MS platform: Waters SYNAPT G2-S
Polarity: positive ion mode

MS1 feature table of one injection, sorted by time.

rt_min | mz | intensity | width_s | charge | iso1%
6.04 | 192.939 | 2.0e2 | 7 | - | -
6.04 | 167.916 | 2.0e2 | 16 | - | -
6.06 | 161.012 | 2.5e2 | 2 | - | -
6.07 | 214.915 | 4.2e2 | 10 | - | -
6.10 | 327.202 | 2.8e2 | 9 | - | -
6.10 | 118.086 | 1.6e2 | 16 | - | -
6.10 | 382.527 | 1.4e2 | 9 | - | -
6.10 | 117.934 | 1.3e2 | 15 | - | -
6.12 | 92.967 | 2.2e2 | 10 | - | -
6.12 | 413.263 | 1.8e2 | 7 | - | -
6.12 | 305.157 | 1.4e2 | 7 | - | -
6.12 | 102.013 | 5.2e2 | 13 | - | -
6.12 | 236.938 | 3.1e2 | 13 | - | -
6.13 | 114.967 | 3.0e2 | 10 | - | -
6.13 | 214.918 | 2.8e2 | 2 | - | -
6.13 | 135.991 | 2.7e2 | 3 | - | -
6.13 | 101.964 | 1.7e2 | 15 | - | -
6.14 | 364.053 | 2.3e2 | 7 | - | -
6.14 | 201.109 | 1.6e2 | 8 | - | -
6.14 | 428.030 | 1.3e2 | 6 | - | -
6.15 | 100.957 | 4.5e2 | 40 | - | -
6.15 | 624.129 | 4.4e2 | 3 | - | -
6.15 | 177.127 | 1.5e2 | 17 | - | -
6.16 | 157.085 | 2.0e2 | 7 | - | -
6.16 | 392.811 | 1.3e2 | 5 | - | -
6.16 | 512.089 | 1.3e2 | 6 | - | -
6.16 | 227.088 | 1.1e2 | 5 | - | -
6.17 | 171.149 | 3.3e2 | 6 | - | -
6.17 | 258.888 | 2.3e2 | 5 | - | -
6.17 | 347.817 | 1.9e2 | 11 | - | -
6.17 | 290.856 | 1.9e2 | 7 | - | -
6.17 | 223.093 | 1.8e2 | 4 | - | -
6.17 | 170.978 | 1.6e2 | 5 | - | -
6.17 | 153.911 | 1.6e2 | 4 | - | -
6.17 | 158.001 | 1.4e2 | 6 | - | -
6.17 | 345.077 | 1.1e2 | 5 | - | -
6.18 | 258.884 | 3.2e2 | 11 | - | -
6.18 | 395.675 | 2.2e2 | 13 | - | -
6.18 | 217.859 | 2.1e2 | 13 | - | -
6.18 | 143.959 | 1.7e2 | 7 | - | -
6.18 | 127.956 | 1.0e2 | 11 | - | -
6.18 | 168.956 | 9.3e1 | 6 | - | -
6.19 | 261.125 | 2.2e2 | 18 | - | -
6.19 | 110.008 | 1.4e2 | 6 | - | -
6.19 | 222.959 | 1.3e2 | 13 | - | -
6.19 | 140.067 | 1.3e2 | 6 | - | -
6.19 | 105.033 | 1.1e2 | 4 | - | -
6.19 | 426.992 | 1.1e2 | 5 | - | -
6.20 | 142.966 | 4.0e2 | 11 | - | -
6.20 | 158.962 | 1.8e2 | 8 | - | -
6.20 | 229.141 | 1.2e2 | 4 | - | -
6.21 | 363.552 | 3.5e2 | 6 | - | -
6.21 | 131.930 | 1.9e2 | 12 | - | -
6.21 | 140.965 | 1.5e2 | 7 | - | -
6.21 | 317.047 | 1.3e2 | 8 | - | -
6.21 | 179.928 | 1.1e2 | 9 | - | -
6.21 | 261.906 | 9.8e1 | 4 | - | -
6.22 | 98.985 | 2.4e2 | 15 | - | -
6.22 | 174.184 | 2.4e2 | 8 | - | -
6.22 | 301.072 | 1.9e2 | 17 | - | -
6.22 | 519.614 | 1.9e2 | 7 | - | -
6.22 | 98.972 | 1.8e2 | 16 | - | -
6.22 | 112.966 | 1.3e2 | 7 | - | -
6.22 | 296.903 | 1.1e2 | 8 | - | -
6.22 | 189.938 | 1.0e2 | 4 | - | -
6.23 | 624.632 | 4.4e2 | 16 | - | -
6.23 | 156.042 | 3.3e2 | 19 | - | -
6.23 | 241.886 | 2.8e2 | 3 | - | -
6.23 | 307.859 | 2.0e2 | 18 | - | -
6.23 | 279.862 | 2.0e2 | 5 | - | -
6.23 | 181.986 | 1.6e2 | 4 | - | -
6.23 | 191.143 | 1.5e2 | 6 | - | -
6.23 | 245.134 | 1.2e2 | 8 | - | -
6.24 | 193.929 | 3.9e2 | 4 | - | -
6.24 | 140.993 | 2.5e2 | 14 | - | -
6.25 | 428.036 | 3.0e2 | 11 | - | -
6.25 | 140.998 | 2.9e2 | 2 | - | -
6.25 | 161.012 | 1.9e2 | 14 | - | -
6.25 | 429.238 | 1.6e2 | 8 | - | -
6.25 | 257.097 | 1.6e2 | 14 | - | -
6.25 | 100.931 | 1.6e2 | 17 | - | -
6.26 | 114.963 | 2.3e2 | 7 | - | -
6.26 | 218.867 | 2.2e2 | 8 | - | -
6.26 | 371.537 | 4.5e2 | 16 | - | -
6.26 | 152.056 | 2.4e2 | 9 | - | -
6.26 | 208.944 | 2.2e2 | 7 | - | -
6.26 | 275.888 | 2.1e2 | 9 | - | -
6.26 | 597.671 | 1.9e2 | 18 | - | -
6.26 | 135.992 | 1.7e2 | 11 | - | -
6.26 | 192.939 | 1.2e2 | 5 | - | -
6.26 | 477.015 | 8.1e1 | 8 | - | -
6.28 | 512.091 | 2.5e2 | 7 | - | -
6.28 | 101.965 | 2.1e2 | 6 | - | -
6.28 | 114.092 | 1.6e2 | 13 | - | -
6.28 | 144.981 | 1.2e2 | 10 | - | -
6.28 | 197.914 | 7.1e1 | 8 | - | -
6.31 | 229.104 | 3.4e2 | 5 | - | -
6.31 | 114.971 | 3.3e2 | 18 | - | -
6.31 | 101.940 | 2.8e2 | 4 | - | -
6.31 | 177.956 | 1.7e2 | 6 | - | -
6.32 | 191.940 | 4.7e2 | 43 | - | -
6.32 | 144.080 | 1.7e2 | 7 | - | -
6.34 | 173.078 | 3.6e2 | 28 | - | -
6.34 | 99.969 | 3.0e2 | 14 | - | -
6.34 | 643.108 | 1.7e2 | 8 | - | -
6.36 | 158.961 | 2.0e2 | 9 | - | -
6.36 | 443.033 | 2.0e2 | 8 | - | -
6.36 | 222.956 | 1.5e2 | 10 | - | -
6.37 | 115.964 | 2.7e2 | 10 | - | -
6.37 | 145.034 | 1.3e2 | 17 | - | -
6.37 | 202.894 | 9.2e1 | 6 | - | -
6.39 | 688.160 | 4.2e2 | 8 | - | -
6.39 | 194.118 | 3.4e2 | 15 | - | -
6.39 | 117.934 | 2.4e2 | 8 | - | -
6.39 | 171.099 | 2.3e2 | 18 | - | -
6.39 | 126.987 | 2.0e2 | 14 | - | -
6.39 | 191.142 | 2.0e2 | 20 | - | -
6.39 | 179.064 | 1.4e2 | 9 | - | -
6.40 | 124.957 | 1.7e2 | 20 | - | -
6.42 | 371.226 | 4.9e2 | 12 | - | -
6.42 | 790.341 | 2.3e2 | 22 | - | -
6.42 | 138.971 | 2.2e2 | 26 | - | -
6.42 | 223.905 | 2.2e2 | 16 | - | -
6.42 | 635.117 | 2.0e2 | 7 | - | -
6.42 | 290.857 | 1.9e2 | 28 | - | -
6.42 | 131.930 | 1.8e2 | 17 | - | -
6.42 | 118.086 | 1.3e2 | 6 | - | -
6.42 | 341.093 | 1.3e2 | 10 | - | -
6.43 | 231.120 | 2.4e2 | 15 | - | -
6.43 | 393.208 | 2.2e2 | 13 | - | -
6.43 | 443.533 | 2.1e2 | 8 | - | -
6.43 | 140.068 | 1.8e2 | 10 | - | -
6.43 | 197.129 | 1.8e2 | 18 | - | -
6.43 | 364.054 | 1.5e2 | 8 | - | -
6.44 | 94.965 | 4.3e2 | 20 | - | -
6.44 | 151.923 | 3.5e2 | 5 | - | -
6.44 | 194.937 | 2.3e2 | 25 | - | -
6.44 | 245.895 | 1.7e2 | 10 | - | -
6.46 | 195.911 | 5.9e2 | 33 | - | -
6.46 | 131.951 | 4.5e2 | 4 | - | -
6.46 | 257.098 | 2.2e2 | 22 | - | -
6.47 | 167.916 | 2.1e2 | 17 | - | -
6.47 | 141.935 | 1.0e2 | 20 | - | -
6.49 | 104.009 | 5.6e2 | 18 | - | -
6.49 | 217.131 | 1.9e2 | 8 | - | -
6.49 | 401.113 | 1.4e2 | 9 | - | -
6.53 | 193.930 | 4.3e2 | 7 | - | -
6.53 | 246.861 | 2.4e2 | 14 | - | -
6.54 | 214.917 | 3.7e2 | 27 | - | -
6.54 | 689.160 | 1.9e2 | 11 | - | -
6.54 | 307.858 | 1.4e2 | 8 | - | -
6.54 | 139.963 | 1.2e2 | 11 | - | -
6.56 | 208.943 | 2.9e2 | 4 | - | -
6.56 | 213.888 | 2.3e2 | 33 | - | -
6.56 | 219.053 | 1.3e2 | 8 | - | -
6.57 | 143.959 | 1.3e2 | 7 | - | -
6.59 | 182.961 | 3.8e2 | 15 | - | -
6.59 | 261.128 | 2.9e2 | 13 | - | -
6.59 | 152.056 | 2.6e2 | 4 | - | -
6.59 | 262.855 | 2.3e2 | 25 | - | -
6.60 | 688.157 | 6.4e2 | 9 | - | -
6.60 | 277.096 | 4.4e2 | 16 | - | -
6.60 | 125.986 | 3.7e2 | 11 | - | -
6.60 | 111.968 | 3.1e2 | 12 | - | -
6.60 | 443.031 | 2.3e2 | 7 | - | -
6.60 | 101.964 | 1.7e2 | 5 | - | -
6.60 | 409.024 | 1.5e2 | 10 | - | -
6.62 | 432.277 | 3.3e2 | 18 | - | -
6.62 | 103.956 | 3.0e2 | 7 | - | -
6.62 | 199.150 | 2.9e2 | 10 | - | -
6.62 | 127.979 | 2.3e2 | 45 | - | -
6.62 | 196.886 | 1.8e2 | 12 | - | -
6.63 | 415.251 | 3.6e2 | 15 | - | -
6.63 | 231.100 | 1.8e2 | 11 | - | -
6.63 | 177.126 | 1.3e2 | 7 | - | -
6.65 | 192.948 | 4.3e2 | 31 | - | -
6.65 | 118.086 | 2.4e2 | 4 | - | -
6.65 | 219.897 | 2.1e2 | 9 | - | -
6.66 | 102.013 | 3.8e2 | 14 | - | -
6.66 | 184.884 | 3.8e2 | 34 | - | -
6.68 | 437.234 | 3.0e2 | 14 | - | -
6.70 | 153.911 | 1.4e2 | 7 | - | -
6.70 | 142.963 | 1.4e2 | 9 | - | -
6.70 | 133.928 | 1.2e2 | 11 | - | -
6.73 | 371.039 | 5.1e2 | 7 | - | -
6.73 | 344.579 | 3.7e2 | 8 | - | -
6.73 | 214.916 | 3.1e2 | 19 | - | -
6.73 | 143.958 | 2.1e2 | 10 | - | -
6.73 | 245.134 | 1.9e2 | 8 | - | -
6.75 | 130.966 | 4.9e2 | 23 | - | -
6.76 | 392.814 | 2.8e2 | 15 | - | -
6.76 | 275.885 | 1.5e2 | 5 | - | -
6.80 | 115.964 | 2.8e2 | 5 | - | -
6.80 | 97.962 | 2.5e2 | 14 | - | -
6.81 | 181.932 | 3.7e2 | 22 | - | -
6.81 | 301.075 | 2.3e2 | 5 | - | -
6.81 | 103.955 | 2.0e2 | 4 | - | -
6.82 | 476.304 | 4.5e2 | 5 | - | -
6.82 | 141.984 | 3.3e2 | 7 | - | -
6.83 | 141.983 | 5.5e2 | 11 | - | -
6.83 | 624.632 | 5.2e2 | 7 | - | -
6.83 | 640.156 | 4.5e2 | 9 | - | -
6.83 | 135.992 | 4.0e2 | 5 | - | -
6.83 | 149.023 | 3.1e2 | 15 | - | -
6.84 | 94.965 | 5.0e2 | 7 | - | -
6.86 | 258.885 | 2.2e2 | 12 | - | -
6.87 | 124.956 | 3.1e2 | 6 | - | -
6.87 | 193.929 | 2.6e2 | 8 | - | -
6.88 | 112.956 | 5.2e2 | 32 | - | -
6.88 | 371.538 | 5.2e2 | 6 | - | -
6.88 | 674.612 | 3.4e2 | 7 | - | -
6.89 | 735.933 | 6.9e2 | 5 | - | -
6.89 | 476.301 | 4.3e2 | 7 | - | -
6.90 | 268.909 | 4.1e2 | 25 | - | -
6.91 | 182.961 | 4.0e2 | 9 | - | -
6.91 | 199.094 | 2.6e2 | 6 | - | -
6.97 | 443.034 | 5.0e2 | 9 | - | -
7.00 | 520.330 | 6.0e2 | 8 | - | -
7.03 | 126.971 | 5.8e2 | 30 | - | -
7.04 | 624.630 | 6.3e2 | 5 | - | -
7.09 | 100.957 | 6.0e2 | 52 | - | -
11.65 | 126.960 | 5.7e2 | 37 | - | -
11.65 | 508.301 | 5.4e2 | 28 | - | -
11.68 | 133.064 | 6.8e2 | 20 | - | -
11.68 | 840.285 | 6.5e2 | 23 | - | -
11.68 | 90.507 | 4.5e2 | 35 | - | -
11.68 | 88.004 | 4.2e2 | 41 | - | -
11.70 | 623.313 | 6.3e2 | 49 | - | -
11.70 | 215.889 | 5.7e2 | 51 | - | -
11.70 | 102.955 | 3.4e2 | 33 | - | -
11.79 | 876.533 | 3.7e2 | 15 | - | -
11.83 | 577.202 | 6.4e2 | 34 | - | -
11.83 | 105.070 | 6.2e2 | 23 | - | -
11.83 | 962.404 | 4.4e2 | 10 | - | -
11.83 | 326.214 | 3.7e2 | 19 | - | -
11.86 | 118.065 | 5.8e2 | 25 | - | -
11.86 | 388.210 | 5.5e2 | 22 | - | -
11.86 | 95.085 | 4.8e2 | 17 | - | -
11.86 | 716.431 | 4.3e2 | 15 | - | -
11.89 | 225.111 | 6.2e2 | 25 | - | -
11.89 | 978.381 | 5.1e2 | 17 | - | -
11.89 | 584.324 | 4.0e2 | 21 | - | -
11.93 | 101.965 | 3.1e2 | 27 | - | -
11.93 | 219.990 | 2.6e2 | 13 | - | -
11.96 | 121.028 | 6.7e2 | 21 | - | -
11.96 | 313.143 | 5.9e2 | 19 | - | -
11.96 | 818.356 | 3.2e2 | 21 | - | -
12.01 | 526.317 | 5.7e2 | 17 | - | -
12.01 | 550.428 | 5.2e2 | 27 | - | -
12.01 | 313.235 | 4.7e2 | 15 | - | -
12.01 | 829.558 | 4.5e2 | 21 | - | -
12.01 | 215.126 | 2.3e2 | 11 | - | -
12.05 | 358.200 | 5.8e2 | 21 | - | -
12.05 | 361.233 | 4.7e2 | 21 | - | -
12.05 | 357.236 | 4.4e2 | 15 | - | -
12.08 | 606.475 | 5.4e2 | 26 | - | -
12.08 | 219.174 | 4.9e2 | 32 | - | -
12.08 | 121.101 | 2.9e2 | 19 | - | -
12.11 | 317.114 | 5.6e2 | 11 | - | -
12.11 | 731.504 | 3.6e2 | 19 | - | -
12.11 | 747.495 | 3.4e2 | 13 | - | -
12.11 | 665.510 | 2.5e2 | 8 | - | -
12.15 | 773.543 | 5.6e2 | 15 | - | -
12.15 | 703.501 | 5.0e2 | 22 | - | -
12.15 | 171.149 | 3.5e2 | 36 | - | -
12.15 | 217.105 | 3.4e2 | 17 | - | -
12.15 | 277.212 | 3.3e2 | 22 | - | -
12.20 | 326.216 | 3.5e2 | 15 | - | -
12.24 | 766.527 | 6.0e2 | 30 | - | -
12.24 | 673.489 | 4.7e2 | 26 | - | -
12.27 | 745.554 | 3.7e2 | 15 | - | -
12.30 | 675.490 | 6.8e2 | 26 | - | -
12.30 | 843.564 | 6.1e2 | 32 | - | -
12.30 | 797.535 | 6.0e2 | 19 | - | -
12.30 | 718.540 | 3.6e2 | 13 | - | -
12.33 | 613.056 | 6.4e2 | 19 | - | -
12.33 | 816.557 | 5.1e2 | 9 | - | -
12.33 | 255.231 | 4.9e2 | 32 | - | -
12.33 | 769.558 | 4.8e2 | 13 | - | -
12.33 | 785.525 | 4.6e2 | 10 | - | -
12.33 | 810.557 | 3.9e2 | 22 | - | -
12.36 | 731.494 | 6.2e2 | 20 | - | -
12.36 | 953.671 | 5.9e2 | 11 | - | -
12.36 | 703.465 | 4.6e2 | 24 | - | -
12.36 | 819.576 | 3.9e2 | 18 | - | -
12.36 | 787.608 | 3.8e2 | 26 | - | -
12.36 | 821.586 | 3.3e2 | 20 | - | -
12.36 | 135.117 | 3.3e2 | 13 | - | -
12.42 | 817.702 | 5.7e2 | 28 | - | -
12.42 | 957.649 | 4.1e2 | 21 | - | -
12.42 | 814.583 | 3.9e2 | 19 | - | -
12.45 | 678.470 | 6.5e2 | 19 | - | -
12.45 | 803.551 | 6.4e2 | 21 | - | -
12.45 | 722.501 | 6.1e2 | 26 | 1 | 54
12.45 | 800.558 | 5.3e2 | 21 | - | -
12.49 | 482.366 | 6.4e2 | 30 | - | -
12.49 | 942.712 | 5.1e2 | 17 | - | -
12.49 | 509.377 | 4.4e2 | 23 | - | -
12.49 | 837.582 | 4.4e2 | 11 | - | -
12.49 | 840.604 | 4.1e2 | 15 | - | -
12.49 | 109.101 | 3.7e2 | 40 | - | -
12.49 | 774.539 | 3.2e2 | 13 | - | -
12.52 | 634.448 | 6.4e2 | 21 | 1 | 54
12.52 | 283.222 | 5.1e2 | 10 | - | -
12.52 | 800.603 | 4.7e2 | 15 | - | -
12.52 | 279.229 | 4.3e2 | 28 | - | -
12.55 | 806.552 | 6.5e2 | 19 | - | -
12.55 | 590.425 | 6.3e2 | 24 | - | -
12.55 | 547.357 | 5.5e2 | 19 | - | -
12.55 | 331.223 | 4.7e2 | 13 | - | -
12.59 | 255.210 | 6.5e2 | 13 | - | -
12.59 | 772.577 | 4.6e2 | 31 | - | -
12.59 | 801.524 | 4.6e2 | 17 | - | -
12.64 | 368.338 | 5.2e2 | 21 | - | -
12.64 | 793.600 | 5.2e2 | 25 | - | -
12.64 | 215.888 | 3.5e2 | 19 | - | -
12.68 | 805.608 | 6.5e2 | 27 | - | -
12.68 | 819.561 | 5.7e2 | 17 | - | -
12.68 | 760.517 | 5.3e2 | 25 | - | -
12.71 | 332.329 | 5.9e2 | 81 | - | -
12.71 | 228.268 | 5.9e2 | 49 | - | -
12.71 | 895.661 | 5.5e2 | 21 | - | -
12.71 | 751.521 | 5.3e2 | 17 | - | -
12.71 | 731.577 | 4.8e2 | 25 | - | -
12.71 | 885.578 | 4.5e2 | 17 | - | -
12.74 | 797.589 | 6.0e2 | 29 | - | -
12.74 | 951.629 | 5.7e2 | 16 | - | -
12.74 | 293.210 | 5.4e2 | 13 | - | -
12.74 | 729.563 | 4.7e2 | 19 | - | -
12.74 | 945.692 | 4.4e2 | 23 | - | -
12.74 | 671.558 | 4.2e2 | 20 | - | -
12.78 | 757.500 | 6.6e2 | 46 | - | -
12.78 | 823.559 | 6.6e2 | 27 | - | -
12.78 | 547.361 | 6.4e2 | 33 | - | -
12.78 | 828.600 | 6.0e2 | 27 | - | -
12.78 | 722.552 | 5.2e2 | 25 | - | -
12.78 | 885.665 | 4.5e2 | 34 | - | -
12.78 | 871.608 | 4.2e2 | 25 | - | -
12.78 | 993.642 | 4.0e2 | 15 | - | -
12.78 | 775.521 | 3.8e2 | 15 | - | -
12.81 | 828.539 | 4.6e2 | 17 | - | -
12.87 | 814.530 | 6.6e2 | 31 | - | -
12.87 | 971.632 | 6.5e2 | 16 | - | -
12.87 | 732.535 | 6.0e2 | 23 | - | -
12.87 | 874.680 | 5.3e2 | 16 | - | -
12.87 | 140.993 | 5.3e2 | 25 | - | -
12.87 | 958.703 | 4.9e2 | 19 | - | -
12.87 | 884.662 | 4.7e2 | 9 | - | -
12.90 | 960.745 | 5.9e2 | 16 | - | -
12.90 | 283.262 | 5.8e2 | 38 | - | -
12.90 | 479.333 | 5.3e2 | 23 | - | -
12.90 | 977.659 | 5.1e2 | 16 | - | -
12.90 | 659.612 | 4.9e2 | 14 | - | -
12.90 | 810.596 | 4.7e2 | 23 | - | -
12.93 | 821.581 | 6.7e2 | 33 | - | -
12.93 | 870.593 | 6.1e2 | 39 | - | -
12.93 | 881.594 | 6.0e2 | 21 | - | -
12.93 | 661.512 | 5.6e2 | 27 | - | -
12.93 | 407.332 | 5.6e2 | 16 | - | -
12.93 | 762.550 | 4.4e2 | 34 | - | -
12.97 | 748.497 | 6.1e2 | 21 | - | -
12.97 | 761.524 | 6.0e2 | 29 | - | -
12.97 | 773.561 | 4.4e2 | 25 | - | -
13.00 | 355.245 | 6.8e2 | 74 | - | -
13.00 | 512.412 | 6.3e2 | 17 | - | -
13.00 | 897.634 | 4.9e2 | 28 | - | -
13.06 | 97.076 | 6.8e2 | 23 | - | -
13.06 | 792.602 | 6.8e2 | 29 | - | -
13.06 | 913.624 | 5.7e2 | 14 | - | -
13.06 | 968.727 | 4.9e2 | 21 | - | -
13.09 | 843.622 | 6.4e2 | 38 | - | -
13.09 | 281.050 | 6.3e2 | 56 | - | -
13.09 | 648.464 | 6.2e2 | 56 | - | -
13.09 | 901.607 | 5.6e2 | 14 | - | -
13.13 | 730.563 | 6.7e2 | 23 | - | -
13.13 | 826.576 | 6.5e2 | 16 | - | -
13.13 | 1013.671 | 5.0e2 | 33 | - | -
13.13 | 847.568 | 4.9e2 | 12 | - | -
13.16 | 950.716 | 5.7e2 | 19 | - | -
13.16 | 810.634 | 5.4e2 | 33 | - | -
13.16 | 140.117 | 5.4e2 | 14 | - | -
13.19 | 606.548 | 6.4e2 | 45 | - | -
13.19 | 854.656 | 6.2e2 | 39 | - | -
13.19 | 985.670 | 5.9e2 | 46 | - | -
13.23 | 859.624 | 6.7e2 | 31 | - | -
13.23 | 149.023 | 6.6e2 | 14 | - | -
13.23 | 340.291 | 6.3e2 | 73 | - | -
13.23 | 937.728 | 6.1e2 | 49 | - | -
13.23 | 899.595 | 5.2e2 | 27 | - | -
13.28 | 911.600 | 6.8e2 | 27 | - | -
13.28 | 948.704 | 5.3e2 | 16 | - | -
13.32 | 945.706 | 6.4e2 | 14 | - | -
13.35 | 675.583 | 6.8e2 | 23 | - | -
13.35 | 895.651 | 6.6e2 | 45 | - | -
13.35 | 978.778 | 6.5e2 | 29 | - | -
13.35 | 853.627 | 6.3e2 | 10 | - | -
13.35 | 844.565 | 6.2e2 | 14 | - | -
13.35 | 777.524 | 6.2e2 | 27 | - | -
13.35 | 822.641 | 5.7e2 | 25 | - | -
13.39 | 587.465 | 6.8e2 | 29 | - | -
